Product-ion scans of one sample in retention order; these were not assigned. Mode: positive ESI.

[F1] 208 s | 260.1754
(258.150, 102) / (248.102, 42) / (202.084, 39) / (190.087, 39) / (189.073, 95) / (188.070, 256) / (187.096, 75) / (186.086, 264) / (185.091, 50) / (184.075, 36) / (183.068, 42) / (176.068, 263) / (175.065, 999) / (174.064, 59) / (173.084, 67) / (172.077, 144) / (163.062, 38) / (162.055, 89) / (161.045, 40) / (160.068, 38) / (159.070, 522) / (158.063, 158) / (148.081, 32) / (147.069, 179) / (146.061, 212) / (144.052, 31) / (133.055, 91) / (104.053, 51)

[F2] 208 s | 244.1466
(242.154, 121) / (216.103, 425) / (212.109, 296) / (197.083, 358) / (192.085, 117) / (186.060, 125) / (185.077, 204) / (184.079, 242) / (183.073, 125) / (178.084, 150) / (176.071, 162) / (175.064, 337) / (174.056, 358) / (173.084, 208) / (172.076, 883) / (162.055, 616) / (160.076, 192) / (159.070, 999) / (158.064, 525) / (156.050, 146) / (155.072, 112) / (154.058, 112) / (145.079, 129) / (144.044, 146) / (130.066, 317) / (103.047, 154) / (91.054, 150) / (89.046, 154)

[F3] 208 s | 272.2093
(270.190, 999) / (230.176, 169) / (224.009, 123) / (212.141, 80) / (200.073, 96) / (198.085, 195) / (189.076, 100) / (187.057, 126) / (186.092, 165) / (185.085, 345) / (184.077, 693) / (175.071, 54) / (174.078, 103) / (173.085, 165) / (172.146, 73) / (172.083, 184) / (170.070, 92) / (168.078, 157) / (160.081, 176) / (159.071, 896) / (158.063, 100) / (155.120, 115) / (141.076, 103)

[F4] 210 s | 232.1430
(189.079, 77) / (188.074, 115) / (186.935, 44) / (177.081, 44) / (176.067, 251) / (175.064, 999) / (164.064, 47) / (162.054, 95) / (159.066, 105) / (147.069, 168) / (146.066, 210) / (145.056, 67) / (133.055, 127) / (129.057, 47)

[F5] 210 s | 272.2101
(270.189, 999) / (256.168, 92) / (210.076, 54) / (200.109, 60) / (199.097, 95) / (186.160, 79) / (186.056, 100) / (185.084, 209) / (184.078, 252) / (182.095, 100) / (176.124, 84) / (175.058, 98) / (173.079, 81) / (172.079, 592) / (170.087, 98) / (168.081, 122) / (160.072, 288) / (159.879, 87) / (159.070, 668) / (158.065, 141) / (154.073, 62) / (152.008, 103) / (147.066, 92) / (144.060, 76)

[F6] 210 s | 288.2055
(286.181, 831) / (285.259, 112) / (272.182, 105) / (271.192, 498) / (270.192, 424) / (268.173, 133) / (255.974, 105) / (226.123, 130) / (214.095, 158) / (207.057, 98) / (198.091, 263) / (188.072, 224) / (186.057, 165) / (185.101, 91) / (184.077, 172) / (183.066, 151) / (175.063, 354) / (172.087, 165) / (171.069, 105) / (165.119, 98) / (164.890, 105) / (160.079, 207) / (159.071, 999) / (158.061, 214) / (139.115, 116) / (112.995, 91) / (98.992, 126) / (87.102, 123)

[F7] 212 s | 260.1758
(258.155, 75) / (200.106, 101) / (198.093, 58) / (189.077, 76) / (188.075, 205) / (187.068, 63) / (186.094, 182) / (185.085, 34) / (184.076, 42) / (177.067, 47) / (176.073, 123) / (175.066, 999) / (173.083, 60) / (172.079, 178) / (163.062, 31) / (162.059, 188) / (160.074, 114) / (159.071, 558) / (158.063, 174) / (148.073, 29) / (147.069, 220) / (146.061, 236) / (144.049, 41) / (133.055, 36) / (130.071, 106) / (120.046, 81) / (116.050, 29) / (104.053, 59)

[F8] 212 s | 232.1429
(230.149, 280) / (189.076, 112) / (188.076, 324) / (176.067, 396) / (175.063, 999) / (173.080, 120) / (159.066, 96) / (147.071, 280) / (146.063, 691) / (144.956, 116) / (115.057, 88) / (97.068, 140)

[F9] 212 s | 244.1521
(242.163, 431) / (227.140, 144) / (213.117, 120) / (212.104, 317) / (202.089, 239) / (199.080, 191) / (188.070, 287) / (186.067, 191) / (185.085, 819) / (184.075, 999) / (183.074, 359) / (175.061, 485) / (174.053, 96) / (172.075, 514) / (162.059, 144) / (160.072, 544) / (159.069, 897) / (158.062, 610) / (156.082, 126) / (146.058, 180) / (145.048, 221) / (130.065, 156) / (120.046, 138) / (116.050, 197) / (105.063, 221) / (97.105, 209) / (95.044, 239)

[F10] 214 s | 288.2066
(286.180, 999) / (271.197, 240) / (270.184, 827) / (268.171, 159) / (230.069, 129) / (227.130, 116) / (202.098, 176) / (200.073, 202) / (198.093, 373) / (188.074, 172) / (187.109, 116) / (186.086, 643) / (185.064, 107) / (184.077, 793) / (176.070, 176) / (175.060, 424) / (174.062, 116) / (173.088, 150) / (172.080, 214) / (166.104, 159) / (162.062, 223) / (160.072, 176) / (159.070, 853) / (158.063, 167) / (147.065, 124) / (144.052, 141) / (110.073, 167) / (89.034, 129)

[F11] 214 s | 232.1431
(230.156, 999) / (207.057, 50) / (202.089, 66) / (190.156, 52) / (188.078, 59) / (187.101, 64) / (176.074, 54) / (175.063, 339) / (172.073, 54) / (160.080, 144) / (159.073, 571) / (148.073, 76) / (147.070, 59) / (146.063, 59) / (145.063, 64) / (130.065, 59)

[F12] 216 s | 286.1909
(271.190, 184) / (270.190, 891) / (226.132, 184) / (225.155, 157) / (224.104, 162) / (217.099, 162) / (215.122, 356) / (199.100, 205) / (198.098, 437) / (196.090, 211) / (189.081, 162) / (188.074, 157) / (187.092, 157) / (186.093, 194) / (185.089, 340) / (184.074, 448) / (183.062, 221) / (182.104, 184) / (177.044, 162) / (176.065, 189) / (175.065, 518) / (172.076, 999) / (162.056, 745) / (160.072, 130) / (159.070, 929) / (158.062, 297) / (147.074, 135) / (146.063, 173)

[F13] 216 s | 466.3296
(412.283, 999) / (339.260, 119) / (338.266, 237) / (337.254, 951) / (320.248, 150) / (319.247, 251) / (302.173, 152) / (295.212, 107) / (269.193, 110) / (243.177, 245) / (242.199, 107) / (227.150, 745) / (225.167, 147) / (223.154, 144) / (215.178, 104) / (213.166, 248) / (211.146, 166) / (210.141, 119) / (209.137, 271) / (200.154, 102) / (199.154, 113) / (178.118, 113) / (175.147, 110) / (169.099, 130) / (161.138, 248) / (159.122, 279) / (158.087, 107) / (155.084, 158)

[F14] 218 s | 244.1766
(242.159, 88) / (215.159, 25) / (200.064, 36) / (199.100, 26) / (198.094, 31) / (192.059, 37) / (188.076, 71) / (187.065, 32) / (186.055, 78) / (185.080, 61) / (184.077, 127) / (176.073, 57) / (175.066, 145) / (174.062, 107) / (172.078, 291) / (162.054, 35) / (160.075, 125) / (159.072, 999) / (158.969, 26) / (154.073, 40) / (147.064, 54) / (146.064, 169) / (144.044, 54) / (136.995, 25) / (130.072, 32) / (87.042, 37)

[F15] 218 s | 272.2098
(270.187, 999) / (255.169, 43) / (242.170, 34) / (227.122, 34) / (214.116, 55) / (213.117, 41) / (199.091, 60) / (198.095, 90) / (196.081, 62) / (188.069, 41) / (187.092, 60) / (186.091, 88) / (185.085, 208) / (184.078, 837) / (182.095, 40) / (177.043, 57) / (175.062, 245) / (174.062, 62) / (173.079, 62) / (172.080, 191) / (169.090, 38) / (168.081, 59) / (160.076, 176) / (159.070, 555) / (158.054, 79) / (149.067, 52) / (146.071, 41) / (99.043, 48)

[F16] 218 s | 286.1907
(270.190, 978) / (269.172, 176) / (241.158, 150) / (240.140, 128) / (228.139, 182) / (224.109, 155) / (214.123, 182) / (212.109, 320) / (210.085, 299) / (200.073, 171) / (199.109, 134) / (198.093, 668) / (196.081, 139) / (188.071, 401) / (187.065, 347) / (185.084, 251) / (184.072, 278) / (176.073, 406) / (175.067, 433) / (172.075, 721) / (162.057, 374) / (159.071, 999) / (158.067, 171) / (145.057, 192) / (130.068, 246) / (128.069, 182) / (105.037, 144) / (104.046, 208)

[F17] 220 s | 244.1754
(242.160, 106) / (215.094, 52) / (205.081, 47) / (200.114, 45) / (188.078, 70) / (186.063, 346) / (185.085, 161) / (184.073, 186) / (176.074, 89) / (175.064, 101) / (174.055, 136) / (173.086, 123) / (172.080, 213) / (168.085, 42) / (160.075, 92) / (159.069, 999) / (158.066, 89) / (147.072, 87) / (146.066, 121) / (145.056, 45) / (120.046, 104) / (104.053, 37) / (93.060, 45) / (65.052, 35)

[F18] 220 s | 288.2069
(286.181, 847) / (271.195, 170) / (270.188, 945) / (268.173, 133) / (226.125, 188) / (198.093, 999) / (185.233, 123) / (185.089, 105) / (184.083, 173) / (183.071, 278) / (176.074, 213) / (175.064, 476) / (173.090, 119) / (172.083, 195) / (170.103, 126) / (162.052, 281) / (161.048, 137) / (160.076, 263) / (159.070, 772) / (158.068, 202) / (148.073, 224) / (146.061, 198) / (144.050, 108) / (135.040, 137) / (130.068, 231) / (119.070, 144) / (107.085, 137) / (85.033, 105)

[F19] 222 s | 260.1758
(258.152, 293) / (217.851, 31) / (214.123, 71) / (212.111, 34) / (202.090, 31) / (200.108, 118) / (199.100, 69) / (198.097, 192) / (189.079, 60) / (188.074, 165) / (187.090, 89) / (186.091, 283) / (184.075, 93) / (183.065, 54) / (176.076, 142) / (175.065, 935) / (173.083, 124) / (172.079, 266) / (171.069, 30) / (162.058, 225) / (161.064, 32) / (160.074, 153) / (159.072, 999) / (158.067, 105) / (147.069, 301) / (146.064, 189) / (133.055, 47) / (130.065, 41)

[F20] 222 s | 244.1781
(242.159, 232) / (214.161, 46) / (201.075, 40) / (198.091, 45) / (192.899, 26) / (190.780, 31) / (188.073, 39) / (187.084, 35) / (186.089, 92) / (185.088, 73) / (184.079, 223) / (177.043, 47) / (176.077, 32) / (175.064, 53) / (173.081, 54) / (172.080, 305) / (170.053, 53) / (168.075, 81) / (162.069, 32) / (160.078, 90) / (159.831, 31) / (159.071, 999) / (158.063, 132) / (146.061, 45) / (131.078, 27) / (130.073, 39) / (116.057, 43)

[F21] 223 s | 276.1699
(274.331, 69) / (274.183, 999) / (273.211, 115) / (268.086, 104) / (258.161, 66) / (245.089, 60) / (218.021, 55) / (212.151, 109) / (202.094, 58) / (189.076, 66) / (188.077, 150) / (186.065, 78) / (176.065, 55) / (175.060, 406) / (174.083, 98) / (173.088, 86) / (169.024, 109) / (162.964, 104) / (161.074, 155) / (160.080, 86) / (159.070, 130) / (147.071, 135) / (146.066, 81) / (140.079, 104) / (137.018, 92)

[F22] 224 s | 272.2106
(270.189, 999) / (270.101, 34) / (261.088, 44) / (229.171, 34) / (225.136, 33) / (200.081, 35) / (198.090, 80) / (188.072, 88) / (186.094, 131) / (185.086, 332) / (184.077, 448) / (179.055, 33) / (175.064, 102) / (174.058, 67) / (173.083, 61) / (172.080, 659) / (168.089, 64) / (167.074, 43) / (162.054, 34) / (160.077, 101) / (159.071, 585) / (158.062, 104) / (156.089, 33) / (146.132, 37) / (146.063, 58) / (133.055, 33) / (116.056, 33) / (95.056, 43)

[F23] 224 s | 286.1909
(284.180, 93) / (271.188, 165) / (270.184, 518) / (240.138, 130) / (226.122, 140) / (212.104, 112) / (202.090, 84) / (200.115, 90) / (198.094, 953) / (197.084, 130) / (192.050, 115) / (186.066, 196) / (184.077, 494) / (183.072, 379) / (182.100, 96) / (176.073, 186) / (175.069, 388) / (174.064, 96) / (172.082, 428) / (170.103, 102) / (162.056, 149) / (160.072, 161) / (159.069, 999) / (158.062, 96) / (156.081, 109) / (148.042, 133) / (146.063, 192) / (131.070, 112)

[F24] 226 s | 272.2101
(270.188, 999) / (252.174, 33) / (213.005, 33) / (208.177, 41) / (202.088, 69) / (200.109, 32) / (198.095, 79) / (196.081, 39) / (190.085, 32) / (188.072, 72) / (187.100, 40) / (186.090, 105) / (185.084, 401) / (184.079, 366) / (182.095, 26) / (176.082, 34) / (175.064, 96) / (173.085, 66) / (172.078, 397) / (171.102, 26) / (169.086, 29) / (168.077, 45) / (162.062, 24) / (161.074, 24) / (160.073, 208) / (159.071, 679) / (158.062, 57) / (146.059, 30)

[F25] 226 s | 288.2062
(286.182, 999) / (280.221, 62) / (271.184, 193) / (270.189, 539) / (268.168, 90) / (242.160, 60) / (240.135, 126) / (201.084, 92) / (199.100, 101) / (198.093, 428) / (189.076, 111) / (188.080, 62) / (186.084, 83) / (185.076, 150) / (184.074, 169) / (183.070, 156) / (176.067, 66) / (175.065, 359) / (174.058, 69) / (172.077, 565) / (162.061, 146) / (160.077, 197) / (160.008, 64) / (159.069, 494) / (154.065, 58) / (146.067, 139) / (144.044, 124) / (142.070, 68)

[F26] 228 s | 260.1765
(258.156, 81) / (242.155, 23) / (200.108, 35) / (199.098, 29) / (198.092, 65) / (189.082, 68) / (188.075, 116) / (187.088, 38) / (186.092, 377) / (185.086, 23) / (184.077, 96) / (183.072, 22) / (176.071, 125) / (175.066, 681) / (173.084, 114) / (172.078, 374) / (163.060, 46) / (162.057, 322) / (160.074, 155) / (159.071, 999) / (158.064, 182) / (148.067, 26) / (147.071, 173) / (146.064, 118) / (144.047, 73) / (130.066, 60) / (120.049, 29)

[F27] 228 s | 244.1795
(242.155, 317) / (232.240, 59) / (227.101, 62) / (202.097, 73) / (200.079, 69) / (199.059, 64) / (198.094, 128) / (188.069, 114) / (186.056, 92) / (185.088, 168) / (184.077, 331) / (183.073, 90) / (177.035, 85) / (175.065, 121) / (174.091, 73) / (173.089, 104) / (172.080, 805) / (170.062, 57) / (168.081, 54) / (160.077, 379) / (159.069, 999) / (158.062, 78) / (157.086, 52) / (146.061, 194) / (144.052, 114) / (131.070, 57) / (130.066, 76) / (92.066, 76)

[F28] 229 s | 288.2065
(286.180, 276) / (271.191, 204) / (270.187, 999) / (260.203, 28) / (228.119, 25) / (226.123, 26) / (213.108, 39) / (200.106, 35) / (199.100, 34) / (198.095, 262) / (189.086, 52) / (188.074, 28) / (186.055, 93) / (185.084, 51) / (184.077, 302) / (176.072, 80) / (175.065, 95) / (174.059, 89) / (173.081, 57) / (172.077, 106) / (162.059, 93) / (161.077, 34) / (160.075, 132) / (159.070, 482) / (158.062, 35) / (147.070, 27) / (146.061, 33) / (132.055, 30)

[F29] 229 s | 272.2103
(270.186, 999) / (256.157, 39) / (214.123, 41) / (212.104, 48) / (203.104, 46) / (199.101, 101) / (198.094, 103) / (188.069, 46) / (186.083, 100) / (185.084, 578) / (184.079, 517) / (175.065, 195) / (173.085, 148) / (172.078, 344) / (170.093, 55) / (169.198, 41) / (169.082, 41) / (168.082, 89) / (162.049, 42) / (161.082, 54) / (160.073, 185) / (159.071, 858) / (158.066, 67) / (147.072, 48) / (132.079, 36) / (131.070, 39) / (130.070, 45) / (91.060, 37)

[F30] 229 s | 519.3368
(425.233, 40) / (424.839, 36) / (373.174, 26) / (301.170, 29) / (294.187, 25) / (292.146, 25) / (291.134, 27) / (272.203, 26) / (262.211, 39) / (261.170, 305) / (260.167, 999) / (259.188, 26) / (258.150, 106) / (240.075, 30) / (229.142, 34) / (198.085, 28) / (173.084, 22) / (160.088, 35) / (158.062, 22)

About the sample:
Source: Pseudomonas aeruginosa
MS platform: microTOF LC
Genotype: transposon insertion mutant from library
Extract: ethyl acetate/methanol
Strain: PA14
Study: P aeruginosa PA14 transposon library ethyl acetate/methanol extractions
